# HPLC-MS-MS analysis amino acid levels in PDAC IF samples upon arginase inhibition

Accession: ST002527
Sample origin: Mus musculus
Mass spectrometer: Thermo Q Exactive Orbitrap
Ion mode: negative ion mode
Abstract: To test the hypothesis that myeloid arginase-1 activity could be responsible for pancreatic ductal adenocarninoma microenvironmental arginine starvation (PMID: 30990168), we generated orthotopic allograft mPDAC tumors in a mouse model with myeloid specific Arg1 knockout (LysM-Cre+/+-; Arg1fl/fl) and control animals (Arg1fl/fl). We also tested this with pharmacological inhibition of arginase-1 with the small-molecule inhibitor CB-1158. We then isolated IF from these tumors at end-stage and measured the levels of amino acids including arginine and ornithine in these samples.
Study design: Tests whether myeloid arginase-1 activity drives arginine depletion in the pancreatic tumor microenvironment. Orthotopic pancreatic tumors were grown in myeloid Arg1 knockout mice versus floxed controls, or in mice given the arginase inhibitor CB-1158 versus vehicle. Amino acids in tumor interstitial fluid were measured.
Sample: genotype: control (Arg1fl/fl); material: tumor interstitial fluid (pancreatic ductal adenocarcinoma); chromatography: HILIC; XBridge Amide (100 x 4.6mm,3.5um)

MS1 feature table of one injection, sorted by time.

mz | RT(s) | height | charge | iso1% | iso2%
99.0085 | 55 | 2.0e4 | - | - | -
141.0125 | 56 | 8.5e4 | - | - | -
141.3672 | 56 | 2.3e4 | - | - | -
289.9085 | 56 | 1.4e4 | - | - | -
83.0254 | 61 | 3.8e5 | - | - | -
89.0020 | 61 | 1.9e4 | - | - | -
140.9713 | 64 | 2.9e4 | - | - | -
69.0095 | 70 | 3.3e5 | - | - | -
73.0296 | 72 | 4.8e5 | - | - | -
105.0193 | 72 | 5.4e4 | - | - | -
141.0114 | 75 | 7.2e4 | - | - | -
157.0449 | 76 | 1.6e4 | - | - | -
121.0313 | 81 | 3.0e4 | - | - | -
105.0192 | 83 | 5.5e4 | - | - | -
156.9843 | 83 | 4.7e4 | - | - | -
119.0312 | 83 | 2.6e4 | - | - | -
83.0254 | 84 | 3.9e5 | - | - | -
99.0084 | 86 | 1.5e4 | - | - | -
141.9237 | 86 | 1.4e4 | - | - | -
116.9725 | 87 | 7.1e5 | - | - | -
73.0296 | 87 | 4.8e5 | - | - | -
89.0473 | 87 | 1.8e4 | - | - | -
174.9342 | 87 | 1.7e4 | - | - | -
318.7203 | 87 | 1.4e4 | - | - | -
61.0202 | 89 | 4.5e4 | - | - | -
105.0192 | 94 | 4.7e4 | - | - | -
73.0296 | 96 | 4.6e5 | - | - | -
83.0254 | 98 | 4.0e5 | - | - | -
156.9842 | 100 | 5.1e4 | - | - | -
141.0365 | 100 | 1.5e4 | - | - | -
119.0171 | 101 | 3.4e5 | - | - | -
61.9883 | 103 | 7.2e5 | - | - | -
114.9207 | 104 | 1.6e4 | - | - | -
119.0308 | 107 | 2.8e4 | - | - | -
79.0304 | 107 | 2.0e4 | - | - | -
83.0254 | 109 | 4.0e5 | - | - | -
114.0561 | 109 | 4.0e5 | - | - | -
105.0192 | 109 | 5.3e4 | - | - | -
121.0312 | 109 | 2.9e4 | - | - | -
192.0667 | 109 | 1.4e4 | - | - | -
65.0127 | 110 | 2.4e4 | - | - | -
60.0201 | 112 | 3.2e4 | - | - | -
141.0630 | 114 | 3.2e4 | - | - | -
61.9883 | 115 | 7.3e5 | - | - | -
140.9725 | 118 | 3.0e4 | - | - | -
141.1927 | 120 | 1.9e4 | - | - | -
199.1341 | 120 | 1.7e4 | - | - | -
112.0517 | 121 | 4.3e5 | - | - | -
99.0085 | 121 | 1.4e4 | - | - | -
119.0307 | 123 | 2.9e4 | - | - | -
114.9208 | 123 | 1.6e4 | - | - | -
118.9308 | 125 | 1.4e4 | - | - | -
61.9883 | 126 | 6.9e5 | - | - | -
141.0116 | 126 | 7.2e4 | - | - | -
141.0618 | 126 | 3.6e4 | - | - | -
119.0314 | 126 | 2.5e4 | - | - | -
141.0261 | 126 | 2.2e4 | - | - | -
69.0095 | 128 | 3.4e5 | - | - | -
120.0383 | 131 | 1.7e5 | - | - | -
89.0025 | 132 | 1.5e4 | - | - | -
61.9883 | 135 | 7.1e5 | - | - | -
248.9733 | 135 | 1.1e5 | - | - | -
156.9850 | 135 | 4.1e4 | - | - | -
121.0312 | 135 | 2.9e4 | - | - | -
89.0020 | 135 | 1.8e4 | - | - | -
83.0254 | 137 | 4.0e5 | - | - | -
114.0561 | 137 | 3.6e5 | - | - | -
112.0152 | 138 | 2.1e4 | - | - | -
73.0296 | 141 | 4.8e5 | - | - | -
105.0192 | 141 | 4.6e4 | - | - | -
61.9883 | 146 | 7.0e5 | - | - | -
270.8983 | 146 | 1.5e4 | - | - | -
99.0083 | 146 | 1.4e4 | - | - | -
83.0254 | 148 | 3.8e5 | - | - | -
156.9843 | 148 | 4.3e4 | - | - | -
73.0296 | 149 | 4.9e5 | - | - | -
125.9002 | 149 | 4.4e4 | - | - | -
105.0193 | 152 | 5.8e4 | - | - | -
89.0473 | 152 | 1.7e4 | - | - | -
140.9732 | 154 | 2.0e4 | - | - | -
99.0083 | 154 | 1.7e4 | - | - | -
114.0561 | 156 | 3.5e5 | - | - | -
61.9883 | 160 | 7.5e5 | - | - | -
83.0254 | 160 | 4.1e5 | - | - | -
141.0126 | 162 | 8.6e4 | - | - | -
141.0113 | 162 | 7.5e4 | - | - | -
364.8897 | 162 | 2.5e4 | - | - | -
83.0254 | 166 | 4.0e5 | - | - | -
125.9001 | 166 | 4.2e4 | - | - | -
89.0021 | 166 | 1.8e4 | - | - | -
189.8615 | 166 | 1.7e4 | - | - | -
305.0821 | 168 | 2.8e4 | - | - | -
142.0203 | 173 | 5.2e5 | - | - | -
73.0296 | 173 | 5.0e5 | - | - | -
83.0254 | 173 | 4.2e5 | - | - | -
165.8375 | 173 | 4.7e4 | - | - | -
195.9059 | 173 | 3.3e4 | - | - | -
141.0633 | 173 | 3.3e4 | - | - | -
319.0081 | 173 | 3.1e4 | - | - | -
140.9729 | 173 | 2.9e4 | - | - | -
89.0479 | 173 | 1.6e4 | - | - | -
191.8581 | 173 | 1.4e4 | - | - | -
141.0276 | 173 | 1.4e4 | - | - | -
69.0095 | 174 | 3.6e5 | - | - | -
194.9059 | 174 | 2.1e5 | - | - | -
236.9528 | 174 | 9.2e4 | - | - | -
272.8831 | 174 | 3.2e4 | - | - | -
166.8351 | 174 | 2.4e4 | - | - | -
99.0085 | 174 | 1.6e4 | - | - | -
162.8426 | 176 | 4.4e4 | - | - | -
125.9002 | 176 | 4.0e4 | - | - | -
61.9883 | 177 | 7.5e5 | - | - | -
96.9697 | 177 | 6.6e4 | - | - | -
165.0194 | 179 | 2.9e5 | - | - | -
213.0558 | 181 | 3.8e4 | - | - | -
89.0219 | 181 | 3.6e4 | - | - | -
270.7783 | 182 | 1.6e4 | - | - | -
243.0275 | 184 | 3.8e4 | - | - | -
119.0307 | 184 | 2.8e4 | - | - | -
100.0404 | 184 | 1.4e4 | - | - | -
99.0087 | 185 | 1.9e4 | - | - | -
114.0561 | 187 | 3.9e5 | - | - | -
241.0305 | 187 | 1.2e5 | - | - | -
141.0113 | 187 | 8.1e4 | - | - | -
61.0201 | 187 | 4.6e4 | - | - | -
277.0071 | 187 | 2.5e4 | - | - | -
140.9714 | 188 | 3.5e4 | - | - | -
89.0279 | 188 | 2.9e4 | - | - | -
279.0043 | 188 | 2.0e4 | - | - | -
283.1095 | 191 | 2.5e4 | - | - | -
473.3097 | 193 | 5.0e5 | 1 | 30 | -
144.9648 | 193 | 6.1e4 | - | - | -
89.0276 | 193 | 3.0e4 | - | - | -
337.3114 | 193 | 2.5e4 | - | - | -
114.9207 | 193 | 1.8e4 | - | - | -
298.9431 | 194 | 2.4e5 | - | - | -
445.2786 | 194 | 2.0e5 | 1 | 28 | -
487.3253 | 194 | 3.5e4 | - | - | -
232.1707 | 194 | 3.5e4 | - | - | -
471.2941 | 194 | 3.1e4 | - | - | -
339.3272 | 194 | 2.1e4 | - | - | -
479.3567 | 194 | 2.0e4 | - | - | -
303.0486 | 194 | 1.4e4 | - | - | -
158.9392 | 196 | 7.6e5 | - | - | -
457.2786 | 196 | 3.4e5 | 1 | 34 | -
361.2023 | 196 | 2.7e5 | 1 | 26 | -
265.1082 | 196 | 2.0e5 | 1 | 13 | -
431.2630 | 196 | 1.2e5 | - | - | -
159.9393 | 196 | 9.7e4 | - | - | -
141.0125 | 196 | 8.9e4 | - | - | -
409.2784 | 196 | 6.9e4 | - | - | -
301.0518 | 196 | 5.2e4 | - | - | -
423.2945 | 196 | 4.8e4 | - | - | -
437.3099 | 196 | 4.4e4 | - | - | -
156.9857 | 196 | 4.2e4 | - | - | -
279.1239 | 196 | 4.0e4 | - | - | -
461.2104 | 196 | 3.8e4 | - | - | -
156.9847 | 196 | 3.8e4 | - | - | -
120.0166 | 196 | 3.6e4 | - | - | -
465.3397 | 196 | 3.5e4 | - | - | -
451.3255 | 196 | 3.2e4 | - | - | -
365.0341 | 196 | 2.8e4 | - | - | -
119.0315 | 196 | 2.6e4 | - | - | -
134.8906 | 196 | 2.2e4 | - | - | -
156.9378 | 196 | 1.8e4 | - | - | -
315.2544 | 196 | 1.8e4 | - | - | -
265.0750 | 197 | 5.9e5 | - | - | -
119.0171 | 197 | 5.7e5 | - | - | -
223.0284 | 197 | 5.6e5 | - | - | -
307.1952 | 197 | 4.3e5 | - | - | -
135.8949 | 197 | 3.3e5 | 1 | 6 | 29
314.0781 | 197 | 3.1e5 | - | - | -
241.0566 | 197 | 2.9e5 | - | - | -
403.2318 | 197 | 2.6e5 | 1 | 25 | -
316.0178 | 197 | 2.4e5 | - | - | -
321.2108 | 197 | 2.4e5 | 1 | 19 | -
389.2161 | 197 | 2.3e5 | 1 | 24 | -
347.1867 | 197 | 2.2e5 | 1 | 22 | -
225.0621 | 197 | 1.8e5 | - | - | -
149.0096 | 197 | 1.7e5 | - | - | -
417.2476 | 197 | 1.6e5 | 1 | 27 | -
367.2321 | 197 | 1.5e5 | - | - | -
132.9003 | 197 | 1.3e5 | - | - | -
381.2471 | 197 | 1.3e5 | 1 | 30 | -
473.4004 | 197 | 1.2e5 | - | - | -
297.0475 | 197 | 1.0e5 | - | - | -
475.2895 | 197 | 1.0e5 | 1 | 36 | -
160.9354 | 197 | 8.9e4 | - | - | -
395.2631 | 197 | 8.4e4 | - | - | -
167.0715 | 197 | 8.3e4 | - | - | -
261.1861 | 197 | 7.6e4 | - | - | -
479.3204 | 197 | 6.2e4 | - | - | -
365.2374 | 197 | 5.7e4 | - | - | -
463.2884 | 197 | 5.3e4 | - | - | -
60.0195 | 197 | 4.7e4 | - | - | -
407.2629 | 197 | 4.6e4 | - | - | -
267.0905 | 197 | 4.4e4 | - | - | -
318.0134 | 197 | 4.4e4 | - | - | -
225.0254 | 197 | 4.3e4 | - | - | -
421.2785 | 197 | 4.2e4 | - | - | -
480.3232 | 197 | 3.3e4 | - | - | -
435.2947 | 197 | 3.3e4 | - | - | -
156.9446 | 197 | 3.0e4 | - | - | -
150.8896 | 197 | 2.8e4 | - | - | -
341.1799 | 197 | 2.7e4 | - | - | -
217.0117 | 197 | 2.4e4 | - | - | -
449.3104 | 197 | 2.2e4 | - | - | -
421.2269 | 199 | 4.4e5 | 1 | 23 | -
166.0406 | 199 | 2.3e5 | - | - | -
315.0753 | 199 | 2.2e5 | 1 | 14 | -
351.2212 | 199 | 2.1e5 | 1 | 18 | -
91.0222 | 199 | 1.7e5 | - | - | -
489.3952 | 199 | 1.1e5 | 1 | 34 | -
224.0277 | 199 | 9.7e4 | - | - | -
266.8886 | 199 | 5.8e4 | - | - | -
487.3795 | 199 | 5.5e4 | - | - | -
463.3791 | 199 | 3.8e4 | - | - | -
241.0634 | 199 | 3.6e4 | - | - | -
431.2271 | 199 | 3.0e4 | - | - | -
429.2111 | 199 | 2.7e4 | - | - | -
375.2005 | 199 | 2.5e4 | - | - | -
107.9562 | 201 | 1.2e5 | - | - | -
153.8687 | 201 | 8.9e4 | - | - | -
245.0126 | 201 | 8.7e4 | - | - | -
164.8397 | 201 | 5.1e4 | - | - | -
178.8435 | 201 | 3.3e4 | - | - | -
229.0175 | 202 | 4.1e5 | - | - | -
98.9490 | 202 | 3.2e5 | - | - | -
300.0685 | 202 | 2.2e5 | 1 | 15 | -
195.8109 | 202 | 1.9e5 | - | - | -
255.8223 | 202 | 1.9e5 | - | - | -
257.8193 | 202 | 1.9e5 | - | - | -
148.9527 | 202 | 1.1e5 | - | - | -
100.9460 | 202 | 9.1e4 | - | - | -
259.8162 | 202 | 6.7e4 | - | - | -
264.8909 | 202 | 4.9e4 | - | - | -
259.0281 | 202 | 2.9e4 | - | - | -
186.0094 | 202 | 2.8e4 | - | - | -
197.8080 | 204 | 2.3e5 | - | - | -
277.0525 | 204 | 1.4e5 | - | - | -
199.8051 | 204 | 1.1e5 | - | - | -
259.0993 | 204 | 8.6e4 | - | - | -
265.1599 | 204 | 5.9e4 | - | - | -
217.0175 | 204 | 4.1e4 | - | - | -
347.1692 | 204 | 4.1e4 | - | - | -
162.8393 | 204 | 3.5e4 | - | - | -
443.2467 | 205 | 2.8e5 | - | - | -
457.2257 | 205 | 1.6e5 | - | - | -
473.2837 | 206 | 2.9e5 | - | - | -
265.1627 | 206 | 1.5e5 | - | - | -
279.1636 | 208 | 6.5e5 | - | - | -
381.2316 | 208 | 3.8e5 | - | - | -
242.1762 | 208 | 2.6e5 | - | - | -
418.2154 | 209 | 7.1e5 | 3 | 60 | -
416.4246 | 209 | 5.1e5 | - | - | -
375.1633 | 209 | 3.9e5 | - | - | -
459.3703 | 209 | 3.1e5 | - | - | -
390.2400 | 211 | 7.7e5 | 1 | 43 | -
333.1527 | 211 | 7.6e5 | 1 | 26 | -
104.5833 | 211 | 7.4e5 | - | - | -
323.1689 | 211 | 6.2e5 | - | - | -
337.2062 | 211 | 6.1e5 | - | - | -
69.0095 | 211 | 5.3e5 | - | - | -
104.4578 | 211 | 5.3e5 | - | - | -
420.2975 | 211 | 5.2e5 | - | - | -
204.9812 | 211 | 5.1e5 | - | - | -
233.1547 | 211 | 3.9e5 | - | - | -
441.2519 | 211 | 3.9e5 | - | - | -
315.1370 | 211 | 3.2e5 | - | - | -
183.0110 | 211 | 3.1e5 | - | - | -
337.1844 | 211 | 2.9e5 | - | - | -
249.1498 | 211 | 2.8e5 | - | - | -
393.0693 | 211 | 2.8e5 | - | - | -
101.2600 | 211 | 2.6e5 | - | - | -
245.0837 | 211 | 1.7e5 | - | - | -
151.5718 | 211 | 1.6e5 | - | - | -
391.2643 | 212 | 7.8e5 | 1 | 33 | -
261.1346 | 212 | 7.2e5 | - | - | -
447.3342 | 212 | 6.3e5 | - | - | -
413.3876 | 212 | 6.1e5 | - | - | -
337.3122 | 212 | 5.7e5 | - | - | -
168.9895 | 212 | 5.1e5 | - | - | -
309.1530 | 212 | 4.3e5 | - | - | -
98.3213 | 212 | 3.9e5 | - | - | -
379.2624 | 212 | 3.6e5 | - | - | -
335.0598 | 212 | 3.1e5 | - | - | -
389.2487 | 212 | 2.8e5 | - | - | -
215.0022 | 212 | 2.6e5 | - | - | -
353.2176 | 212 | 2.6e5 | - | - | -
263.1284 | 212 | 2.2e5 | - | - | -
61.0166 | 212 | 2.2e5 | - | - | -
98.8207 | 212 | 1.1e5 | - | - | -
461.3478 | 213 | 6.6e5 | - | - | -
335.2960 | 213 | 4.8e5 | - | - | -
201.0228 | 213 | 3.4e5 | - | - | -
357.2810 | 213 | 3.3e5 | - | - | -
361.1887 | 213 | 3.1e5 | - | - | -
333.0077 | 213 | 2.9e5 | - | - | -
407.2950 | 213 | 2.2e5 | - | - | -
79.9554 | 213 | 1.9e5 | - | - | -
94.9251 | 213 | 1.9e5 | - | - | -
212.9792 | 213 | 1.7e5 | - | - | -
157.1235 | 215 | 5.2e5 | - | - | -
251.1290 | 215 | 3.3e5 | - | - | -
279.1273 | 215 | 2.3e5 | - | - | -
151.0613 | 215 | 1.8e5 | - | - | -
187.0071 | 216 | 7.2e5 | - | - | -
437.3042 | 216 | 5.2e5 | - | - | -
322.0477 | 216 | 4.9e5 | - | - | -
404.2997 | 216 | 4.4e5 | - | - | -
283.1371 | 216 | 3.4e5 | - | - | -
333.2799 | 216 | 2.9e5 | - | - | -
389.0862 | 216 | 2.1e5 | - | - | -
206.1631 | 216 | 1.8e5 | - | - | -
295.1370 | 216 | 1.8e5 | - | - | -
375.2744 | 217 | 7.0e5 | - | - | -
361.2609 | 217 | 6.0e5 | - | - | -
109.0293 | 217 | 4.6e5 | - | - | -
413.1976 | 217 | 3.9e5 | - | - | -
79.9568 | 217 | 2.9e5 | - | - | -
97.3246 | 217 | 2.7e5 | - | - | -
211.1341 | 219 | 6.3e5 | - | - | -
295.2648 | 219 | 5.8e5 | - | - | -
240.0589 | 219 | 4.0e5 | - | - | -
365.2668 | 219 | 3.2e5 | - | - | -
419.1014 | 219 | 2.9e5 | - | - | -
355.2655 | 219 | 2.4e5 | - | - | -
437.2422 | 219 | 2.3e5 | - | - | -
214.0512 | 219 | 2.1e5 | - | - | -
189.9857 | 219 | 1.9e5 | - | - | -
117.9287 | 219 | 1.8e5 | - | - | -
217.1081 | 219 | 1.7e5 | - | - | -
379.2266 | 220 | 7.4e5 | 1 | 24 | -
368.2465 | 220 | 7.0e5 | - | - | -
216.0561 | 220 | 6.6e5 | - | - | -
415.5474 | 220 | 5.9e5 | - | - | -
456.2033 | 220 | 4.4e5 | - | - | -
403.2714 | 220 | 4.0e5 | - | - | -
241.0569 | 220 | 2.7e5 | - | - | -
165.0558 | 220 | 2.7e5 | - | - | -
239.0328 | 220 | 2.5e5 | - | - | -
388.2524 | 220 | 2.3e5 | - | - | -
75.8101 | 220 | 2.2e5 | - | - | -
93.0342 | 220 | 2.2e5 | - | - | -
70.3138 | 220 | 2.2e5 | - | - | -
393.4919 | 220 | 2.0e5 | - | - | -
223.1340 | 220 | 1.7e5 | - | - | -
70.8177 | 220 | 1.6e5 | - | - | -
489.2118 | 222 | 5.3e5 | - | - | -
343.2856 | 222 | 5.1e5 | 1 | 33 | -
401.2118 | 222 | 5.0e5 | - | - | -
293.0163 | 222 | 4.1e5 | - | - | -
463.3276 | 222 | 3.7e5 | - | - | -
439.2823 | 222 | 3.7e5 | - | - | -
385.2366 | 222 | 3.7e5 | - | - | -
363.2516 | 222 | 3.4e5 | - | - | -
339.2550 | 222 | 3.3e5 | - | - | -
92.9280 | 222 | 3.0e5 | - | - | -
377.2374 | 222 | 2.9e5 | - | - | -
362.2391 | 222 | 2.8e5 | - | - | -
386.2371 | 222 | 2.3e5 | - | - | -
79.9576 | 222 | 2.3e5 | - | - | -
317.2252 | 222 | 1.7e5 | - | - | -
367.2542 | 222 | 1.7e5 | - | - | -
326.2707 | 222 | 1.6e5 | - | - | -
173.9909 | 222 | 1.5e5 | - | - | -
84.4879 | 222 | 1.5e5 | - | - | -
134.8651 | 222 | 1.3e5 | - | - | -
341.2696 | 223 | 5.7e5 | - | - | -
361.0014 | 223 | 4.9e5 | - | - | -
465.1684 | 223 | 4.7e5 | - | - | -
281.2615 | 223 | 4.5e5 | - | - | -
351.2204 | 223 | 4.1e5 | - | - | -
108.9019 | 223 | 3.4e5 | - | - | -
110.8990 | 223 | 3.3e5 | - | - | -
69.8099 | 223 | 3.3e5 | - | - | -
236.0961 | 223 | 3.2e5 | - | - | -
230.9969 | 223 | 2.7e5 | - | - | -
291.0797 | 223 | 2.2e5 | - | - | -
457.2248 | 223 | 1.7e5 | - | - | -
230.0126 | 223 | 1.3e5 | - | - | -
339.2099 | 224 | 4.9e5 | - | - | -
299.2018 | 224 | 4.6e5 | - | - | -
375.2206 | 224 | 4.0e5 | - | - | -
239.1288 | 224 | 2.6e5 | - | - | -
63.8097 | 224 | 2.6e5 | - | - | -
322.2385 | 224 | 2.2e5 | - | - | -
131.0907 | 224 | 1.9e5 | - | - | -
315.0646 | 224 | 1.6e5 | - | - | -
355.3223 | 224 | 1.6e5 | - | - | -
381.2425 | 226 | 3.8e5 | - | - | -
239.2015 | 226 | 3.2e5 | - | - | -
315.2093 | 226 | 2.9e5 | - | - | -
313.2385 | 226 | 2.2e5 | - | - | -
399.2222 | 226 | 1.8e5 | - | - | -
255.6604 | 226 | 1.2e5 | - | - | -
361.2237 | 226 | 1.1e5 | - | - | -
80.3727 | 226 | 1.1e5 | - | - | -
337.2368 | 227 | 6.4e5 | - | - | -
361.2360 | 227 | 6.4e5 | - | - | -
